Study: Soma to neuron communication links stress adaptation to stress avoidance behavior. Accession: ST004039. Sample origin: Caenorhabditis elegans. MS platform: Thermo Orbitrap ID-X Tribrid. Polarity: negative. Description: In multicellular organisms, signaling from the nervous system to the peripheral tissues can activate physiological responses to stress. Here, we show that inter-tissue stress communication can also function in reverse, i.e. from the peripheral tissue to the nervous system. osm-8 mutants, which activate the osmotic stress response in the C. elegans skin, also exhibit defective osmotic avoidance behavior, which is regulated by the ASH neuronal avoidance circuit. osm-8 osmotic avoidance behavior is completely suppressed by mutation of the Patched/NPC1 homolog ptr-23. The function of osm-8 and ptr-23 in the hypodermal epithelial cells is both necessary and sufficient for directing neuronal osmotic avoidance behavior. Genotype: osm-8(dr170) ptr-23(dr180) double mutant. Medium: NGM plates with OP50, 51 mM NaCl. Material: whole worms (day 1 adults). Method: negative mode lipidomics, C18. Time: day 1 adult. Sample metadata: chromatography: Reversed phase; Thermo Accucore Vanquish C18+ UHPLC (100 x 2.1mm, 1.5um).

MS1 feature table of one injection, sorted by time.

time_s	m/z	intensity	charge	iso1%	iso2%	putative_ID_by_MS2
344	832.5125	4.5e5	1	47	13	PC 36:8, C44H72NO8P [M+CH3COO]-
350	295.2642	7.7e7	1	20	2
350	377.2669	2.0e6	1	27	-	C21H38NaO4-
350	591.5355	6.2e5	1	38	-
357	874.5801	4.8e5	1	50	-
359	753.4492	2.6e6	1	50	14
359	748.5182	7.9e5	1	55	-
359	870.5276	6.1e5	1	58	17	PC 39:10, C47H74NO8P [M+CH3COO]-
363	443.2472	2.3e7	1	21	9
365	858.5276	3.5e6	1	53	16	PC 38:9, C46H74NO8P [M+CH3COO]-
372	283.2562	1.6e6	1	14	-
376	283.2641	2.1e8	1	19	2
376	365.2669	4.6e6	1	21	2	C20H38NaO4-
376	567.5355	2.5e6	1	43	7	C36H71O4-
376	589.5173	5.2e5	1	52	-	C36H70NaO4-
376	447.2698	4.7e5	1	25	-
376	345.1551	4.4e5	-	-	-	C16H25O8-
377	401.3268	7.1e5	1	19	-
377	283.2776	4.5e5	-	-	-
379	309.2797	2.7e6	1	22	-
382	729.4496	4.6e5	1	45	-
388	834.5281	1.2e6	1	57	16	PC 36:7, C44H74NO8P [M+CH3COO]-
389	409.3683	1.2e6	1	26	-
395	755.4647	6.5e5	1	48	-	C44H68O8P-
397	884.5435	2.0e7	1	56	17	PC 40:10, C48H76NO8P [M+CH3COO]-
401	538.4110	6.1e6	1	34	6
404	528.4266	4.6e5	1	29	-
408	564.3439	4.8e6	1	37	7
408	346.1768	1.7e6	1	21	-
408	517.2657	6.2e5	1	35	12
412	297.2797	1.9e6	1	20	-
412	755.4648	7.7e5	1	52	15	C44H68O8P-
414	872.5432	7.4e5	1	56	20	PC 39:9, C47H76NO8P [M+CH3COO]-
415	810.5281	4.7e5	1	47	11	PC 34:5, C42H74NO8P [M+CH3COO]-
420	441.3582	1.3e6	1	29	-
421	782.4757	1.1e6	1	48	13	PE 40:10, C45H70NO8P [M-H]-
423	860.5433	1.0e7	1	53	15	PC 38:8, C46H76NO8P [M+CH3COO]-
424	822.5281	1.2e6	1	52	16	PC 35:6, C43H74NO8P [M+CH3COO]-
429	297.2798	2.3e6	1	22	-
432	383.3527	2.6e6	1	23	3	C24H47O3-
432	848.5434	1.2e6	1	54	15	PC 37:7, C45H76NO8P [M+CH3COO]-
432	731.4651	1.0e6	1	46	13	C42H68O8P-
432	563.2350	8.8e5	1	34	10
435	425.3633	6.4e6	1	28	5	C26H49O4-
438	886.5588	9.2e6	1	56	17	PC 40:9, C48H78NO8P [M+CH3COO]-
446	881.5168	2.6e6	1	51	17
447	810.5279	2.7e6	1	51	14	PC 34:5, C42H74NO8P [M+CH3COO]-
450	409.3108	7.7e6	1	32	5
450	758.4760	1.2e6	1	50	13	PE 38:8, C43H70NO8P [M-H]-
452	798.5280	7.3e5	1	47	14	PC 33:4, C41H74NO8P [M+CH3COO]-
452	323.2953	6.1e5	1	26	-
453	836.5432	3.6e6	1	50	15	PC 36:6, C44H76NO8P [M+CH3COO]-
456	757.4803	6.4e5	-	-	-
456	874.5591	4.8e5	1	51	18	C49H81NO10P-
459	886.5588	1.1e7	1	55	17	PC 40:9, C48H78NO8P [M+CH3COO]-
468	784.4913	1.2e6	1	51	14	PE 40:9, C45H72NO8P [M-H]-
473	455.3738	6.5e5	1	34	-	C27H51O5-
475	719.4650	8.9e5	1	41	10	C41H68O8P-
476	708.4599	5.1e5	1	44	-	PE 34:5, C39H68NO8P [M-H]-
482	862.5589	1.3e7	1	54	16	PC 38:7, C46H78NO8P [M+CH3COO]-
482	888.5744	9.1e5	1	54	19	PC 40:8, C48H80NO8P [M+CH3COO]-
484	794.4967	5.2e5	1	52	17	C43H73NO10P-
485	824.5436	7.6e6	1	52	15	PC 35:5, C43H76NO8P [M+CH3COO]-
485	774.5281	6.3e5	1	43	13	PC 31:2, C39H74NO8P [M+CH3COO]-
488	337.3110	1.1e6	1	26	-
488	820.5123	9.9e5	1	51	15	C45H75NO10P-
490	311.2955	8.7e6	1	21	2	C20H39O2-
490	812.5438	1.4e6	1	50	14
490	397.3683	1.0e6	1	31	-
494	437.3996	1.6e6	1	32	4
494	869.5172	5.7e5	1	50	16	PI 37:5, C46H79O13P [M-H]-
497	839.5624	1.3e6	1	33	-
497	382.3323	7.3e5	1	23	-	C23H44NO3-
510	888.5744	8.9e6	1	56	17	PC 40:8, C48H80NO8P [M+CH3COO]-
510	733.4806	2.5e6	1	51	12	C42H70O8P-
510	762.5280	4.7e5	1	38	11
514	760.4912	1.9e6	1	44	12	PE 38:7, C43H72NO8P [M-H]-
516	566.4422	3.7e6	1	35	8
516	800.5437	2.0e6	1	48	12	PC 33:3, C41H76NO8P [M+CH3COO]-
517	722.4756	1.0e6	1	42	11	PE 35:5, C40H70NO8P [M-H]-
517	895.5323	8.4e5	1	52	17	PI 39:6, C48H81O13P [M-H]-
520	812.5436	6.9e5	1	46	14	PC 34:4, C42H76NO8P [M+CH3COO]-
523	838.5590	2.5e6	-	-	-	PC 36:5, C44H78NO8P [M+CH3COO]-
523	808.5123	8.5e5	1	44	12
528	864.5744	3.6e6	1	55	17	PC 38:6, C46H80NO8P [M+CH3COO]-
531	850.5590	1.4e7	1	51	15	PC 37:6, C45H78NO8P [M+CH3COO]-
534	747.5650	5.1e5	1	45	-
535	888.5744	1.4e6	1	53	20	PC 40:8, C48H80NO8P [M+CH3COO]-
539	788.5436	1.6e6	1	46	13	PC 32:2, C40H76NO8P [M+CH3COO]-
545	786.5068	1.0e6	1	46	13	PE 40:8, C45H74NO8P [M-H]-
545	660.4604	4.6e5	1	44	-
546	826.5593	2.7e6	1	50	16
546	721.4806	4.8e5	-	-	-
551	814.5593	3.0e6	1	50	14	PC 34:3, C42H78NO8P [M+CH3COO]-
551	698.4754	4.4e5	1	47	13	PE 33:3, C38H70NO8P [M-H]-
552	776.5437	8.9e5	1	45	13
554	883.5326	5.5e6	1	55	16
554	411.3839	5.8e5	1	31	-	C26H51O3-
555	453.3945	1.7e6	1	35	4	C28H53O4-
555	710.4755	4.7e5	1	43	-
558	325.3110	5.0e6	1	22	2
558	735.4963	5.4e5	-	-	-	C42H72O8P-
560	629.5355	3.5e6	1	39	10
560	788.5435	1.1e6	1	43	13	PC 32:2, C40H76NO8P [M+CH3COO]-
560	736.4914	4.9e5	1	50	-
561	890.5899	2.0e6	1	59	18	PC 40:7, C48H82NO8P [M+CH3COO]-
564	826.5591	3.5e6	1	54	14
564	555.3836	4.5e5	1	52	-
566	838.5588	3.5e6	1	53	-	PC 36:5, C44H78NO8P [M+CH3COO]-
567	748.4911	1.6e6	1	44	12	PE 37:6, C42H72NO8P [M-H]-
572	864.5748	2.1e7	1	55	16	PC 38:6, C46H80NO8P [M+CH3COO]-
574	814.5593	8.2e5	1	53	13	PC 34:3, C42H78NO8P [M+CH3COO]-
574	686.4755	7.0e5	1	39	8
580	840.5746	4.5e6	1	51	14
581	740.5456	5.2e6	1	45	11
581	798.5280	6.3e5	1	62	13
581	792.5176	4.4e5	1	53	-
583	802.5594	3.9e6	1	44	12	PC 33:2, C41H78NO8P [M+CH3COO]-
583	852.5746	3.6e6	1	54	15
583	764.5436	4.4e5	1	42	-	PC 30:0, C38H76NO8P [M+CH3COO]-
589	776.5438	9.0e5	1	48	10	PC 31:1, C39H76NO8P [M+CH3COO]-
589	712.4914	5.0e5	1	45	-	PE 34:3, C39H72NO8P [M-H]-
592	747.4963	7.2e5	1	54	14
595	890.5902	3.0e6	1	57	19	PC 40:7, C48H82NO8P [M+CH3COO]-
595	790.5383	6.0e5	1	52	16	C45H77NO8P-
602	724.4914	7.8e5	1	52	11	PE 35:4, C40H72NO8P [M-H]-
602	814.5594	7.7e5	1	51	13	PC 34:3, C42H78NO8P [M+CH3COO]-
604	736.4917	8.5e6	1	46	12
604	802.5595	4.3e6	1	48	14	PC 33:2, C41H78NO8P [M+CH3COO]-
605	822.5281	1.6e6	1	53	14	C45H77NO10P-
608	585.3288	2.5e7	1	40	11
608	840.5747	4.3e6	1	52	17
608	711.4964	7.4e5	-	-	-	C40H73O8P [M-H]-
610	762.5070	1.5e7	1	48	12
615	852.5746	5.8e6	1	52	16	PC 37:5, C45H80NO8P [M+CH3COO]-
616	719.4885	5.8e6	1	50	14
619	828.5749	2.0e6	1	51	16	PC 35:3, C43H80NO8P [M+CH3COO]-
619	750.5068	5.6e5	1	45	14	PE 37:5, C42H74NO8P [M-H]-
622	700.4915	1.3e6	1	42	9	PE 33:2, C38H72NO8P [M-H]-
625	866.5903	8.4e6	1	55	16	PC 38:5, C46H82NO8P [M+CH3COO]-
625	259.1185	6.7e5	-	-	-	C12H19O6-
627	738.5073	6.1e5	1	47	-	PE 36:4, C41H74NO8P [M-H]-
630	674.4761	1.0e6	1	45	7	PE 31:1, C36H70NO8P [M-H]-
633	786.5282	5.0e5	1	49	86
634	339.3266	7.4e6	1	24	3
636	828.5751	1.0e7	1	50	15
636	790.5595	2.6e6	1	47	12	PC 32:1, C40H78NO8P [M+CH3COO]-
639	796.6526	2.8e6	1	48	12
644	712.4916	2.3e6	1	43	10	PE 34:3, C39H72NO8P [M-H]-
645	700.4915	1.4e6	1	43	9	PE 33:2, C38H72NO8P [M-H]-
648	816.5750	4.6e6	1	49	12	PC 34:2, C42H80NO8P [M+CH3COO]-
648	738.5072	3.1e6	1	45	12	PE 36:4, C41H74NO8P [M-H]-
651	892.6059	1.3e6	1	52	16	PC 40:6, C48H84NO8P [M+CH3COO]-
651	773.5327	5.3e5	1	50	13	PG 36:2, C42H79O10P [M-H]-
654	750.5072	1.3e7	1	46	12
656	840.5745	5.5e5	1	54	15
657	726.5072	5.5e5	1	45	10	PE 35:3, C40H74NO8P [M-H]-
660	866.5903	4.4e6	1	54	16	PC 38:5, C46H82NO8P [M+CH3COO]-
660	695.4886	1.0e6	1	49	13
663	806.5332	8.9e5	1	49	13
665	878.5903	1.1e7	1	53	16	PC 39:6, C47H82NO8P [M+CH3COO]-
665	699.4963	8.2e5	-	-	-	C39H73O8P [M-H]-
666	764.5227	2.0e6	1	50	13	PE 38:5, C43H76NO8P [M-H]-
674	854.5903	3.7e6	1	54	17	PC 37:4, C45H82NO8P [M+CH3COO]-
674	774.5280	6.7e5	1	45	-
676	816.5751	2.5e6	1	48	13	PC 34:2, C42H80NO8P [M+CH3COO]-
676	800.5437	1.2e6	1	47	14
679	750.5070	5.1e6	1	45	12	PE 37:5, C42H74NO8P [M-H]-
679	726.5072	1.6e6	1	47	11	PE 35:3, C40H74NO8P [M-H]-
680	688.4916	2.5e6	1	45	9
680	776.5223	4.9e5	1	45	-	PE 39:6, C44H76NO8P [M-H]-
682	842.5904	1.2e7	1	50	14
683	804.5751	2.9e6	1	50	13
683	721.5043	1.2e6	1	57	14
692	714.5072	1.9e6	1	43	12	PE 34:2, C39H74NO8P [M-H]-
694	726.5071	1.8e6	1	43	10
695	816.5751	9.2e6	1	50	14	PC 34:2, C42H80NO8P [M+CH3COO]-
698	738.5073	1.8e6	1	44	11	PE 36:4, C41H74NO8P [M-H]-
700	555.3839	8.1e5	1	38	9
703	764.5227	2.3e6	1	48	13	PE 38:5, C43H76NO8P [M-H]-
704	657.5671	1.1e7	1	43	10
704	854.5903	2.5e6	1	50	15	PC 37:4, C45H82NO8P [M+CH3COO]-
706	776.5226	1.8e6	1	52	14	PE 39:6, C44H76NO8P [M-H]-
707	892.6058	6.5e5	1	55	-	PC 40:6, C48H84NO8P [M+CH3COO]-
709	671.5464	1.3e7	1	41	10
709	713.5119	6.8e5	-	-	-	C40H75O8P [M-H]-
711	811.6189	1.2e7	1	46	13
711	866.5902	2.2e6	1	60	-	PC 38:5, C46H82NO8P [M+CH3COO]-
712	810.6126	7.8e5	-	-	-
714	752.5226	1.5e6	1	51	11	PE 37:4, C42H76NO8P [M-H]-
715	721.5042	2.0e6	1	54	14
717	353.3421	3.8e6	1	26	3
720	714.5072	4.2e6	1	43	11	PE 34:2, C39H74NO8P [M-H]-
720	726.5072	8.9e5	1	45	9
720	788.5436	6.5e5	1	44	12
721	868.6059	4.9e6	1	54	17	PC 38:4, C46H84NO8P [M+CH3COO]-
721	676.4916	1.1e6	1	38	9	PE 31:0, C36H72NO8P [M-H]-
724	880.6058	2.4e6	1	57	16	PC 39:5, C47H84NO8P [M+CH3COO]-
726	740.5230	8.6e6	1	46	12
727	702.5073	1.9e6	1	40	12
